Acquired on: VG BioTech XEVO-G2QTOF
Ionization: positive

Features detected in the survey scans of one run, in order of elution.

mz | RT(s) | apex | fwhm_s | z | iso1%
309.093 | 103 | 1.4e2 | 2 | - | -
230.988 | 103 | 1.3e2 | 2 | - | -
85.028 | 103 | 1.2e2 | 3 | - | -
111.019 | 104 | 1.4e2 | 1 | - | -
179.051 | 104 | 1.3e2 | 4 | - | -
84.044 | 105 | 1.5e2 | 3 | - | -
229.157 | 105 | 3.1e2 | 2 | - | -
139.050 | 105 | 2.2e2 | 4 | - | -
166.057 | 105 | 2.1e2 | 4 | - | -
127.039 | 105 | 1.8e2 | 7 | - | -
261.014 | 105 | 1.4e2 | 2 | - | -
139.000 | 106 | 2.4e2 | 4 | - | -
277.059 | 106 | 1.6e2 | 2 | - | -
289.969 | 106 | 1.6e2 | 3 | - | -
330.061 | 106 | 4.6e2 | 2 | - | -
127.035 | 106 | 2.2e2 | 4 | - | -
213.978 | 106 | 1.8e2 | 3 | - | -
113.034 | 106 | 2.7e2 | 3 | - | -
123.043 | 106 | 2.5e2 | 6 | - | -
420.185 | 106 | 1.6e2 | 2 | - | -
175.086 | 107 | 3.7e2 | 5 | - | -
188.998 | 107 | 1.6e2 | 3 | - | -
170.062 | 107 | 1.3e2 | 7 | - | -
229.153 | 107 | 3.0e2 | 7 | - | -
130.049 | 107 | 2.7e2 | 7 | - | -
116.070 | 107 | 1.9e2 | 10 | - | -
119.047 | 107 | 1.5e2 | 4 | - | -
289.067 | 107 | 1.3e2 | 5 | - | -
113.962 | 108 | 2.5e2 | 5 | - | -
170.043 | 108 | 2.2e2 | 4 | - | -
321.099 | 108 | 2.0e2 | 4 | - | -
166.073 | 110 | 4.2e2 | 5 | - | -
307.579 | 110 | 3.2e2 | 4 | - | -
130.086 | 110 | 2.6e2 | 5 | - | -
176.091 | 110 | 5.0e2 | 6 | - | -
152.054 | 110 | 3.6e2 | 5 | - | -
111.018 | 110 | 1.7e2 | 5 | - | -
226.073 | 110 | 1.6e2 | 6 | - | -
156.062 | 110 | 1.4e2 | 5 | - | -
186.958 | 111 | 1.9e2 | 4 | - | -
184.984 | 111 | 1.7e2 | 2 | - | -
169.973 | 111 | 1.5e2 | 9 | - | -
149.932 | 111 | 1.4e2 | 3 | - | -
176.037 | 112 | 4.2e2 | 4 | - | -
306.103 | 112 | 2.0e2 | 4 | - | -
181.049 | 112 | 5.0e2 | 4 | - | -
202.951 | 112 | 4.9e2 | 10 | - | -
130.007 | 112 | 2.0e2 | 8 | - | -
237.085 | 113 | 1.6e2 | 4 | - | -
98.060 | 113 | 1.3e2 | 5 | - | -
259.077 | 113 | 3.7e2 | 4 | - | -
176.040 | 113 | 2.0e2 | 3 | - | -
405.102 | 113 | 1.5e2 | 4 | - | -
149.929 | 113 | 1.4e2 | 8 | - | -
102.013 | 114 | 1.5e2 | 3 | - | -
110.019 | 114 | 1.4e2 | 2 | - | -
98.984 | 114 | 1.3e2 | 9 | - | -
171.062 | 114 | 2.0e2 | 2 | - | -
200.165 | 114 | 1.8e2 | 3 | - | -
143.033 | 115 | 3.6e2 | 4 | - | -
130.052 | 115 | 1.9e2 | 5 | - | -
120.081 | 115 | 1.4e2 | 3 | - | -
186.074 | 116 | 5.6e2 | 7 | - | -
241.155 | 116 | 3.6e2 | 3 | - | -
202.954 | 116 | 3.4e2 | 5 | - | -
178.085 | 116 | 1.4e2 | 5 | - | -
171.066 | 117 | 3.6e2 | 5 | - | -
299.070 | 117 | 3.1e2 | 5 | - | -
291.078 | 118 | 1.8e2 | 9 | - | -
194.076 | 118 | 1.6e2 | 5 | - | -
139.000 | 118 | 1.4e2 | 4 | - | -
157.048 | 119 | 4.5e2 | 10 | - | -
165.045 | 119 | 2.4e2 | 6 | - | -
175.061 | 119 | 1.4e2 | 4 | - | -
396.168 | 119 | 1.9e2 | 6 | - | -
148.063 | 119 | 1.7e2 | 8 | - | -
762.101 | 119 | 1.5e2 | 2 | - | -
314.103 | 119 | 1.4e2 | 5 | - | -
241.151 | 119 | 1.4e2 | 2 | - | -
150.051 | 119 | 1.3e2 | 4 | - | -
426.026 | 120 | 4.7e2 | 6 | - | -
166.087 | 120 | 3.0e2 | 6 | - | -
137.061 | 120 | 2.3e2 | 6 | - | -
121.064 | 120 | 1.9e2 | 2 | - | -
166.053 | 120 | 1.7e2 | 5 | - | -
197.081 | 120 | 1.5e2 | 6 | - | -
139.038 | 120 | 4.8e2 | 8 | - | -
217.068 | 120 | 2.9e2 | 7 | - | -
338.090 | 120 | 2.7e2 | 6 | - | -
138.087 | 120 | 1.8e2 | 4 | - | -
691.198 | 120 | 1.6e2 | 3 | - | -
780.132 | 120 | 1.6e2 | 4 | - | -
388.132 | 120 | 1.3e2 | 3 | - | -
307.082 | 121 | 5.2e2 | 10 | - | -
467.050 | 121 | 4.7e2 | 6 | 1 | 48
409.060 | 121 | 3.0e2 | 5 | - | -
111.043 | 121 | 2.7e2 | 9 | - | -
137.057 | 121 | 2.1e2 | 8 | - | -
145.026 | 121 | 1.8e2 | 4 | - | -
342.138 | 121 | 1.7e2 | 4 | - | -
123.041 | 121 | 1.4e2 | 10 | - | -
153.053 | 122 | 2.1e2 | 10 | - | -
123.044 | 122 | 2.1e2 | 5 | - | -
147.065 | 122 | 4.6e2 | 8 | - | -
371.145 | 122 | 2.3e2 | 5 | - | -
409.045 | 122 | 2.2e2 | 7 | - | -
145.049 | 123 | 4.4e2 | 6 | - | -
434.200 | 123 | 4.2e2 | 2 | - | -
320.016 | 123 | 3.6e2 | 5 | - | -
318.036 | 123 | 3.1e2 | 5 | - | -
127.038 | 123 | 3.1e2 | 5 | - | -
95.050 | 123 | 2.0e2 | 7 | - | -
130.054 | 123 | 1.6e2 | 6 | - | -
113.058 | 123 | 1.5e2 | 14 | - | -
211.094 | 123 | 1.4e2 | 4 | - | -
129.053 | 124 | 3.8e2 | 10 | - | -
135.046 | 124 | 1.5e2 | 7 | - | -
144.066 | 124 | 1.4e2 | 2 | - | -
171.989 | 124 | 1.3e2 | 4 | - | -
175.065 | 124 | 1.2e2 | 7 | - | -
147.062 | 124 | 3.6e2 | 3 | - | -
229.107 | 124 | 3.2e2 | 5 | - | -
153.044 | 124 | 1.3e2 | 6 | - | -
181.048 | 126 | 4.2e2 | 7 | - | -
114.971 | 126 | 1.6e2 | 4 | - | -
149.021 | 126 | 1.2e2 | 5 | - | -
166.071 | 126 | 2.9e2 | 4 | - | -
343.147 | 126 | 2.1e2 | 3 | - | -
182.986 | 127 | 2.4e2 | 9 | - | -
539.124 | 127 | 2.2e2 | 3 | - | -
130.009 | 127 | 1.3e2 | 1 | - | -
209.042 | 127 | 2.0e2 | 7 | - | -
180.103 | 127 | 2.2e2 | 5 | - | -
129.018 | 127 | 1.5e2 | 8 | - | -
151.036 | 127 | 1.4e2 | 1 | - | -
181.090 | 127 | 1.4e2 | 1 | - | -
141.952 | 127 | 1.3e2 | 1 | - | -
506.134 | 127 | 2.2e2 | 2 | - | -
171.993 | 127 | 1.5e2 | 3 | - | -
139.004 | 127 | 1.5e2 | 2 | - | -
195.063 | 127 | 1.5e2 | 2 | - | -
476.127 | 128 | 3.7e2 | 1 | - | -
150.075 | 128 | 3.5e2 | 1 | - | -
153.132 | 128 | 1.8e2 | 2 | - | -
153.052 | 128 | 1.6e2 | 2 | - | -
155.032 | 128 | 1.4e2 | 2 | - | -
337.085 | 128 | 1.4e2 | 2 | - | -
286.138 | 128 | 4.2e2 | 2 | - | -
300.142 | 128 | 4.0e2 | 3 | - | -
88.112 | 128 | 3.1e2 | 4 | - | -
166.084 | 128 | 1.3e2 | 3 | - | -
130.007 | 128 | 2.2e2 | 2 | - | -
352.232 | 128 | 3.4e2 | 2 | - | -
169.979 | 128 | 1.7e2 | 4 | - | -
169.046 | 129 | 1.9e2 | 2 | - | -
438.272 | 129 | 1.7e2 | 2 | - | -
144.100 | 129 | 3.3e2 | 3 | - | -
113.059 | 129 | 2.0e2 | 1 | - | -
259.126 | 129 | 1.9e2 | 1 | - | -
151.075 | 129 | 1.8e2 | 3 | - | -
190.108 | 129 | 5.3e2 | 2 | - | -
337.095 | 129 | 2.5e2 | 2 | - | -
345.142 | 130 | 4.7e2 | 4 | - | -
150.072 | 130 | 4.7e2 | 4 | - | -
370.244 | 130 | 3.3e2 | 2 | - | -
98.984 | 130 | 1.4e2 | 5 | - | -
345.151 | 130 | 4.4e2 | 3 | - | -
169.975 | 130 | 2.8e2 | 10 | - | -
151.072 | 130 | 1.7e2 | 3 | - | -
130.051 | 130 | 1.5e2 | 4 | - | -
128.945 | 130 | 1.7e2 | 2 | - | -
113.963 | 130 | 1.5e2 | 6 | - | -
353.085 | 131 | 2.8e2 | 3 | - | -
127.570 | 131 | 2.1e2 | 4 | - | -
197.001 | 131 | 1.4e2 | 2 | - | -
321.092 | 131 | 3.2e2 | 3 | - | -
181.051 | 131 | 2.7e2 | 3 | - | -
356.102 | 132 | 5.8e2 | 3 | - | -
153.057 | 132 | 2.1e2 | 3 | - | -
369.070 | 132 | 1.7e2 | 3 | - | -
308.091 | 132 | 2.7e2 | 2 | - | -
95.048 | 132 | 2.5e2 | 1 | - | -
121.027 | 132 | 1.9e2 | 4 | - | -
371.094 | 132 | 5.0e2 | 2 | - | -
111.043 | 132 | 4.3e2 | 2 | - | -
129.053 | 132 | 4.1e2 | 4 | - | -
426.022 | 132 | 3.7e2 | 3 | 1 | 44
141.958 | 132 | 3.6e2 | 7 | - | -
412.068 | 132 | 2.1e2 | 4 | - | -
157.048 | 133 | 5.7e2 | 5 | - | -
368.100 | 133 | 4.0e2 | 6 | - | -
467.056 | 133 | 3.0e2 | 3 | - | -
141.053 | 133 | 1.9e2 | 2 | - | -
106.065 | 133 | 1.7e2 | 3 | - | -
369.076 | 133 | 1.6e2 | 2 | - | -
175.055 | 133 | 1.3e2 | 5 | - | -
327.108 | 133 | 3.1e2 | 4 | - | -
369.095 | 133 | 2.1e2 | 3 | - | -
206.048 | 133 | 2.4e2 | 3 | - | -
443.158 | 133 | 1.9e2 | 3 | - | -
